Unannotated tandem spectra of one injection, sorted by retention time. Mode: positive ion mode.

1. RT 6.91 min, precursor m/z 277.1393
strong (>30%): 156.0361 277.1389
medium (5-30%): 90.9779 93.0668 128.0238 131.0043 134.0645 147.0330 147.1127 161.1380 167.0188 191.0280 227.0228 257.1024

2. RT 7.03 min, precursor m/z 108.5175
strong (>30%): 87.0058 96.0113
medium (5-30%): 99.9475

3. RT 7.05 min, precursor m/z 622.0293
strong (>30%): 622.0270
medium (5-30%): 245.9365 331.9552
weak (<5%): 109.0301 132.9678 210.9088 247.9336 274.9286 320.0192 437.2197 481.1305 560.3502 565.2553 607.0433

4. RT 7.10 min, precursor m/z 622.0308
strong (>30%): 622.0302
medium (5-30%): 99.9892 254.9315 267.9391 331.9595 337.1140 351.9658 391.9682 415.9655 444.7986 477.9800 540.0098
weak (<5%): 228.9316 577.1112

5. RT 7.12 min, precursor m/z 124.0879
strong (>30%): 124.0888
medium (5-30%): 84.9580

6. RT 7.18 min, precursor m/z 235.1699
strong (>30%): 235.1682
medium (5-30%): 175.1504 179.1075 222.1321
weak (<5%): 79.1142 90.9764 123.0439 154.9741 162.1255 179.0777 180.1110 192.1101 192.9391 213.9208

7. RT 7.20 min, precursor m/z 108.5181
strong (>30%): 87.0029 105.0161 106.8495

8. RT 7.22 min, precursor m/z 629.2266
strong (>30%): 569.1998 597.1953 629.2191
medium (5-30%): 413.0791 440.1846 523.1590 540.0214 541.1718 541.2125 542.2107 561.1462 570.2069 572.2147 601.2513

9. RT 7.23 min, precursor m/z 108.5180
strong (>30%): 98.5132
medium (5-30%): 87.0025 87.0168 89.5140 97.5181 105.0131 106.5207
weak (<5%): 87.8412

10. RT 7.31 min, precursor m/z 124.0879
strong (>30%): 124.0870
medium (5-30%): 116.5337
weak (<5%): 92.2236

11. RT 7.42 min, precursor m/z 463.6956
strong (>30%): 130.0478 335.2583 463.6900
medium (5-30%): 84.0468 156.9469 238.1029 243.0430 324.1077 336.2530 412.0089 414.9976 419.7347 426.1803 455.7001

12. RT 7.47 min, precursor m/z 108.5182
strong (>30%): 86.0069 87.0052 96.0012 101.0188

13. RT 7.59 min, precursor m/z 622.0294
strong (>30%): 622.0246
medium (5-30%): 204.9752 291.9460 323.0906 358.2072 413.9832 475.9854 534.5161 540.0092
weak (<5%): 201.9962 246.9207 457.9995 535.1431 541.0168

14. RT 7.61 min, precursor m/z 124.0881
strong (>30%): 124.0865
medium (5-30%): 84.9598 116.9676
weak (<5%): 102.9708

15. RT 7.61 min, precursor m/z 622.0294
strong (>30%): 622.0303
medium (5-30%): 99.9892 289.9790 424.3304 539.9978 541.0156 558.0182 579.0626
weak (<5%): 212.9164 337.1111 337.2007 503.9066 569.0652 603.9031

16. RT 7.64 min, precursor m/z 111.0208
strong (>30%): 87.0054 96.0099 97.0095 106.0193
medium (5-30%): 78.0022 88.0048 88.0247 90.9468 97.0279 98.0138 99.0118 99.9442 108.0201 109.0420

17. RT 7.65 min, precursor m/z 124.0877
strong (>30%): 124.0881
medium (5-30%): 84.9612
weak (<5%): 113.9607

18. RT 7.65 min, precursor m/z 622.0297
strong (>30%): 622.0266
medium (5-30%): 210.9166 229.0939 274.9266 289.9421 331.9544 393.9846 413.9766 421.8105 455.9867 477.9849 540.0046 557.9973 610.3116

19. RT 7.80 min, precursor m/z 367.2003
strong (>30%): 367.2005
medium (5-30%): 98.9857 134.0932 136.9178 136.9331 149.0282 276.3205 280.0945 282.1893 288.9838 298.1933 308.1537 335.4109 365.1316

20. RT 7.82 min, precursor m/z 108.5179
strong (>30%): 96.0109 98.5122
medium (5-30%): 87.0044 89.5135 95.5089 97.5149

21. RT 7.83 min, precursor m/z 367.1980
strong (>30%): 367.1969
medium (5-30%): 91.0553 98.9847 124.9351 185.0338 198.9922 250.9361 255.0330 257.1414 275.1602 295.1636 330.8417 348.8815 365.1398

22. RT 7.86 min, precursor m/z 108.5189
strong (>30%): 86.0053 87.0049 96.0087 98.1125
medium (5-30%): 93.8999 95.0070 99.0152 104.0177

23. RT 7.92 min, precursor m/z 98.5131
strong (>30%): 96.0093 98.5158
medium (5-30%): 87.0043

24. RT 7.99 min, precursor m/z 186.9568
strong (>30%): 163.9375 181.9547
medium (5-30%): 99.1207 118.9677 119.9761 129.9495 142.9635 144.9969 145.9295 145.9552 151.9441 163.0027 163.9657 164.9759

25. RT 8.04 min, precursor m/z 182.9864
strong (>30%): 141.9595 159.9702
medium (5-30%): 96.9294 97.9721 122.0181 140.9501 142.9583 160.9705 161.9686 161.9973 163.9445 165.1264 178.9881 180.0175

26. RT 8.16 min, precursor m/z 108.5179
strong (>30%): 87.0072 90.9485 95.0150 96.0114 98.0152
medium (5-30%): 97.0100 104.9929

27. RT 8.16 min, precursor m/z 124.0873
strong (>30%): 124.0890
medium (5-30%): 83.0596 84.9575 99.9442 110.0313 112.0353 114.9588

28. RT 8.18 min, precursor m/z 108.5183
strong (>30%): 86.9762 87.0030 96.0106 98.0136

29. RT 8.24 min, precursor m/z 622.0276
strong (>30%): 622.0272
medium (5-30%): 100.0737 212.9022 244.9256 245.9404 287.9458 321.1005 413.9785 475.9231 478.0303 479.7642 544.0081 606.2155 619.4071

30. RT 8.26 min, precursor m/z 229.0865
strong (>30%): 229.0845
medium (5-30%): 81.0703 140.0292 159.0417 160.0357 163.0422 178.0634 181.9547 186.9591 193.0130 200.9755 204.9694 213.0576 219.0966

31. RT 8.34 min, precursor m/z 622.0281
strong (>30%): 622.0294
medium (5-30%): 159.0684 204.9734 206.9730 227.1171 246.9243 247.9339 287.9442 289.9309 413.9880 455.9821 477.9946 523.1369 619.4409

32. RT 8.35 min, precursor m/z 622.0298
strong (>30%): 622.0283
medium (5-30%): 91.0609 169.0547 188.0740 220.9475 337.1059 393.9756 475.9925 477.9911 493.5331 540.0121 558.0126 619.3859 619.4556

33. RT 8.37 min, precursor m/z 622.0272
strong (>30%): 622.0277
medium (5-30%): 245.9423 265.9755 328.1056 391.9743 413.9651 431.7756 541.0080 557.6105 558.0256 619.4390
weak (<5%): 177.0736 356.8650 540.0200

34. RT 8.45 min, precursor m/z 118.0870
strong (>30%): 118.0860
medium (5-30%): 118.1227

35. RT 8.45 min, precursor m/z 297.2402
strong (>30%): 297.2388
medium (5-30%): 79.0538 90.9789 151.9727 175.0395 175.0947 190.8773 200.8751 249.0681 250.9354 251.8943 254.1287 266.9593 279.2343

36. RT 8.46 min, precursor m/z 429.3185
strong (>30%): 429.3193
medium (5-30%): 127.1125 135.1203 198.9387 278.2045 284.8877 293.1309 335.0932 342.1948 349.0568 367.1869 386.1840 412.1738 427.3331

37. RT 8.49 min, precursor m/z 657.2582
strong (>30%): 597.2408 598.2313 657.2524
medium (5-30%): 441.1896 442.1932 453.1552 467.1915 468.1795 569.1909 569.2453 570.2391 597.1827 599.2357 625.2260

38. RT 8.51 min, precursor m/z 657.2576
strong (>30%): 469.1821 569.2470 597.2294 598.2410 599.2341
medium (5-30%): 338.1228 441.1511 441.1953 468.1726 481.1485 496.1886 569.9867 600.2251 628.2584

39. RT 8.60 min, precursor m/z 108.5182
strong (>30%): 98.5131
medium (5-30%): 87.0032 96.0068 97.5141

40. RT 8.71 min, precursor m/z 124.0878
strong (>30%): 124.0871
medium (5-30%): 115.9625

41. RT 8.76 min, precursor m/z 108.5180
strong (>30%): 98.0117 99.0146
medium (5-30%): 87.0034 105.0149

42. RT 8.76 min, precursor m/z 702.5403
strong (>30%): 89.0608 133.0859 702.5347
medium (5-30%): 90.0622 137.1348 177.1120 178.1073 503.2976 517.2267 517.2799 540.2452 608.2686 639.7233 699.4182

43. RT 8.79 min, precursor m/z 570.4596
strong (>30%): 371.2263 570.4603
medium (5-30%): 89.0608 133.0851 177.1052 265.1792 292.0809 372.2368 399.2613 478.2148 496.4892 505.2255 553.4830 554.4389

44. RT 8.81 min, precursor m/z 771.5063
strong (>30%): 609.4517 610.4551 771.5038
medium (5-30%): 159.1201 203.1763 258.1969 277.2033 307.2051 521.3695 591.4259 593.4684 607.4316 611.4643 612.4626

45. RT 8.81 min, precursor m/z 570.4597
strong (>30%): 89.0594 371.2265 570.4647
medium (5-30%): 133.0847 177.1102 239.1546 240.0810 280.9787 372.2212 385.2030 414.2132 435.8922 517.9631 524.7855

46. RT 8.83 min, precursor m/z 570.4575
strong (>30%): 89.0604 133.0848 371.2247 570.4505
medium (5-30%): 166.9454 283.1878 286.1409 294.8393 299.1534 317.8806 330.8468 332.1388 356.9503 361.6693

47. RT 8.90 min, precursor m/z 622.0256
strong (>30%): 622.0279
medium (5-30%): 96.0893 285.9426 307.0700 314.9969 391.9816 540.0093 558.0077
weak (<5%): 226.9506 264.2495 336.2116 371.9509 423.2373 506.4957

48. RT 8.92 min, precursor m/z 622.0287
strong (>30%): 622.0324
medium (5-30%): 223.0250 244.9236 284.0761 315.9050 329.9496 359.1928 369.9760 435.0020 455.9989 475.9890 531.7797 539.9941 619.4391

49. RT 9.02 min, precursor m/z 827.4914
strong (>30%): 827.4922
medium (5-30%): 124.0477 135.1165 192.9327 221.1162 272.1137 277.2139 349.2241 475.3615 535.2915 548.7734 609.4385 660.5438 781.8074

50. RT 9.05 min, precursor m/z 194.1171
strong (>30%): 194.1174
medium (5-30%): 102.9476 107.9602 126.9673 135.0416 165.9765 167.0315 169.9988 170.0229 172.9838 174.8897 179.0612 180.9880

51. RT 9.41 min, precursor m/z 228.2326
strong (>30%): 228.2311
medium (5-30%): 158.1114 159.0489 175.0398 181.9525 187.0449 204.9736
weak (<5%): 167.9528 173.9813 174.1051 186.0634 188.0420 210.2218 213.0929

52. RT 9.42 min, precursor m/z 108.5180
strong (>30%): 87.0063 96.0088
medium (5-30%): 98.0118 105.0126

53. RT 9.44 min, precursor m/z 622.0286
strong (>30%): 622.0323
medium (5-30%): 125.9952 227.1310 248.9168 252.9303 337.0900 338.1032 524.6016 540.0087 554.8792 558.0112
weak (<5%): 107.0834 228.8723 566.1584

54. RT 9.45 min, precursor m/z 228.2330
strong (>30%): 228.2312
medium (5-30%): 163.9640 175.0426 186.9581
weak (<5%): 147.0474 153.9502 163.9391 165.0650 176.0377 181.9494 183.0775 186.0084 187.0408 188.0457

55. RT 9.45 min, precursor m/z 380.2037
strong (>30%): 299.1172 380.2033
medium (5-30%): 97.0321 139.1301 161.0964 181.0534 190.8615 218.0749 253.0766 263.0415 281.1039 301.1241 312.8554 335.1837

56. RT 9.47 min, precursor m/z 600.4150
strong (>30%): 520.3479 583.4141 600.4142
medium (5-30%): 115.0551 133.0991 135.1182 137.0927 143.0866 145.1036 157.1033 161.1295 167.1055 173.1351 221.1544

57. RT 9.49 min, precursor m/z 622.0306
strong (>30%): 622.0318
medium (5-30%): 165.0922 245.9421 287.9459 367.2377 392.8331 393.9701 401.1236 413.2070 421.1765 451.2176 558.0106 564.0852 606.3093

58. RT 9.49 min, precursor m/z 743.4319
strong (>30%): 743.4370
medium (5-30%): 129.0531 288.9238 297.1715 306.2776 308.8952 321.1100 358.1110 403.1967 465.2059 467.9225 544.3943 560.4380 631.6885

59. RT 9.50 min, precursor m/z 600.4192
strong (>30%): 133.1008 215.1463 600.4186
medium (5-30%): 157.0980 169.0994 233.1519 267.1861 269.1891 273.1633 283.1616 367.2668 401.2788 565.4124 583.3984

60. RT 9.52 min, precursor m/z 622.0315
strong (>30%): 622.0334
medium (5-30%): 109.1022 182.9808 206.9694 247.9258 269.0369 304.1963 333.9460 415.9851 487.7605 533.0336 561.2228 579.6827 579.7340

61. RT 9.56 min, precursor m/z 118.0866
strong (>30%): 118.0864
medium (5-30%): 112.9534

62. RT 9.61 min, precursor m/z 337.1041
strong (>30%): 337.1074
medium (5-30%): 174.9893 211.0322 250.1347 319.2916
weak (<5%): 116.9860 140.9562 142.9831 153.0201 155.0837 189.0064 211.0863 315.0333 335.1552

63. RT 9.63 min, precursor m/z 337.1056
strong (>30%): 337.1054
medium (5-30%): 100.0680 116.9724 161.9710 191.0046 225.1816 239.0087 251.0092 301.8982 310.9357 335.1127 335.2638
weak (<5%): 259.0784 312.9183

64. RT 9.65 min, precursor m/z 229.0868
strong (>30%): 229.0864
medium (5-30%): 117.0719 128.9298 128.9588 131.0493 148.0544 163.9681 168.0577 172.0505 175.0415 186.9768 187.0376 201.1707 213.0618

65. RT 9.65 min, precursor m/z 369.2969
strong (>30%): 369.3009
medium (5-30%): 158.9256 163.0364 192.8967 208.0544 215.1786 233.2283 286.9696 303.1054 324.0463 328.1396 344.9889 349.1691 349.8393

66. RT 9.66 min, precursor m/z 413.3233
strong (>30%): 413.3235
medium (5-30%): 90.9780 228.9842 321.7763 325.8113 344.8671 347.8755 351.9593 357.8205 369.8392 372.8556 379.8705 393.1918 411.2854

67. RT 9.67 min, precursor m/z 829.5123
strong (>30%): 829.5067
medium (5-30%): 126.0549 328.0768 336.2658 337.9988 507.4026 520.6756 598.8794 694.8057 716.2744 737.2746 802.5483 826.0010 827.9699

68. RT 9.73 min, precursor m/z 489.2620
strong (>30%): 489.2678
medium (5-30%): 91.0419 118.0767 139.9888 251.1665 258.8643 287.1046 318.8934 327.2364 345.1747 348.3339 409.6927 467.8358 487.3825

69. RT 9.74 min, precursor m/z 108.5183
strong (>30%): 87.0026 95.0138 98.0157
medium (5-30%): 86.0053 92.9869 93.0439

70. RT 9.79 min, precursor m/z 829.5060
strong (>30%): 829.5066
medium (5-30%): 116.9599 239.1324 244.0954 276.2067 335.2605 336.2789 516.0278 519.2900 529.4096 552.1341 552.2975 825.8586 825.9771

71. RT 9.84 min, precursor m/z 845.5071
strong (>30%): 845.5047
medium (5-30%): 215.1879 301.0942 336.2639 350.2373 351.2483 373.1054 481.2149 510.2298 519.2977 578.3075 628.4524 759.4310 808.0185

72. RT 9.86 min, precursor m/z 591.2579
strong (>30%): 591.2599
medium (5-30%): 473.2345 487.2444 488.2474 531.2435 589.2480
weak (<5%): 386.1609 429.2050 458.2383 459.2621 485.2142 487.2134 530.2359 532.2441

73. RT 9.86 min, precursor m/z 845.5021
strong (>30%): 845.5005
medium (5-30%): 316.0863 481.2001 519.2867 521.4391 553.3215 578.3237 591.3208 679.4129 691.4268 692.4017 715.4257 759.4337 843.5103

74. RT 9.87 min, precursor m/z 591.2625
strong (>30%): 589.2435 591.2601
medium (5-30%): 461.2255 487.2516 488.2508 489.2683 532.2448 533.2520 534.2518
weak (<5%): 415.1906 460.2257 473.2303 485.2347 505.2269

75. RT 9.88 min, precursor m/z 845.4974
strong (>30%): 845.5002
medium (5-30%): 161.1348 185.9461 301.0921 335.2671 336.2558 454.0636 495.2328 519.3015 662.3916 759.4318 760.4346 763.2828 808.0080

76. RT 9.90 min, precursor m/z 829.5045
strong (>30%): 829.5043
medium (5-30%): 140.0771 269.1782 335.2602 349.2369 507.4059 519.3015 530.3989 552.6036 704.5134 732.4797 799.1672 825.9594 827.9452

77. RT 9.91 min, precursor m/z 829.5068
strong (>30%): 829.5064
medium (5-30%): 137.1419 178.1317 275.2071 335.2611 413.2220 414.2093 507.4061 530.3947 548.3994 551.2887 732.0997 796.5176
weak (<5%): 519.2844

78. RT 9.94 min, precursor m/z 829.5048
strong (>30%): 829.5040
medium (5-30%): 137.1003 248.2022 313.2770 450.9012 474.1250 593.2676 659.2218 697.1666 790.5138 795.3442 825.9547 827.4932 827.9762

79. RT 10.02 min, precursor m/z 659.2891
strong (>30%): 659.2865
medium (5-30%): 125.1343 181.0242 220.9340 226.9442 328.0459 414.8191 459.7194 466.7011 497.7267 517.7350 522.1820 583.2490 656.3851

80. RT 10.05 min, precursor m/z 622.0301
strong (>30%): 622.0285
medium (5-30%): 81.0714 243.9406 287.9492 391.9756 406.0471 419.1349 456.8141 540.0429
weak (<5%): 224.9610 270.9265 346.0765 351.9557 430.9911

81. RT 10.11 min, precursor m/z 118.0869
strong (>30%): 118.0867
medium (5-30%): 76.9354

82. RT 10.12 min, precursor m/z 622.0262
strong (>30%): 622.0306
medium (5-30%): 89.0560 181.0345 243.9383 309.9528 332.9576 352.2589 352.8074 353.9328 460.6854 510.8046 540.0101 602.0232 620.4986

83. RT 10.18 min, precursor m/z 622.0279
strong (>30%): 622.0267
medium (5-30%): 227.1351 510.8446 536.9473
weak (<5%): 157.1127 168.0047 228.9143 247.9422 251.0887 266.9359 289.9436 348.8172 603.4471 620.4055

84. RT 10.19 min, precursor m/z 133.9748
strong (>30%): 115.9643
medium (5-30%): 110.0160 112.0144 115.9331 116.9634 133.9726

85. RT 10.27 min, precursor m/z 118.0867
strong (>30%): 118.0856
medium (5-30%): 76.9335

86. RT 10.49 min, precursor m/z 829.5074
strong (>30%): 743.4310 744.4413 829.5073
medium (5-30%): 313.2831 335.2644 465.2094 519.2933 520.2999 530.3903 612.4769 745.4392 811.4936 812.4919 825.9558

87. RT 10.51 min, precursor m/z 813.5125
strong (>30%): 813.5157
medium (5-30%): 520.2974 535.2912
weak (<5%): 147.1169 241.2009 241.2248 259.2096 333.2433 373.1923 463.7511 519.2972 536.3004 612.4709 613.4774

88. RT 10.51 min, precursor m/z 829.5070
strong (>30%): 743.4354 744.4396 829.5081
medium (5-30%): 117.0720 247.1404 465.2118 519.2922 743.3506 745.4514 811.5237 825.9659 827.4928 827.5297
weak (<5%): 811.4768

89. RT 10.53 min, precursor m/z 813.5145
strong (>30%): 813.5103
medium (5-30%): 535.2873
weak (<5%): 187.0973 241.2188 259.2062 277.2232 334.2594 428.3076 519.2947 520.2895 536.2975 612.4741 613.4842 811.4901

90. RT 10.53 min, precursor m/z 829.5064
strong (>30%): 743.4344 744.4348 827.4904 829.5119
medium (5-30%): 336.2798 384.7794 386.1650 465.1935 519.2925 549.2617 612.4647 810.4930 811.4880 827.9478

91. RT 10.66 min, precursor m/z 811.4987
strong (>30%): 811.4990
medium (5-30%): 315.1949 519.2915 520.2927 610.4615
weak (<5%): 179.1372 275.1989 336.2654 351.2458 628.4647 629.4300 670.0053 731.2147 791.5358

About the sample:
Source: Citrus sinensis
Mass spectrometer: maXis 4G
Preparation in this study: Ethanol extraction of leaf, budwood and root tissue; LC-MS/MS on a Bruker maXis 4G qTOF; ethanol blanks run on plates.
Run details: genotype: rootstock 897 (Cleo x Flying Dragon Trifoliate); setting: orchard grove; health: Non-Survivor; strain: Ruby Red scion; disease rating: 1; material: Leaf; extract: ethanol
Data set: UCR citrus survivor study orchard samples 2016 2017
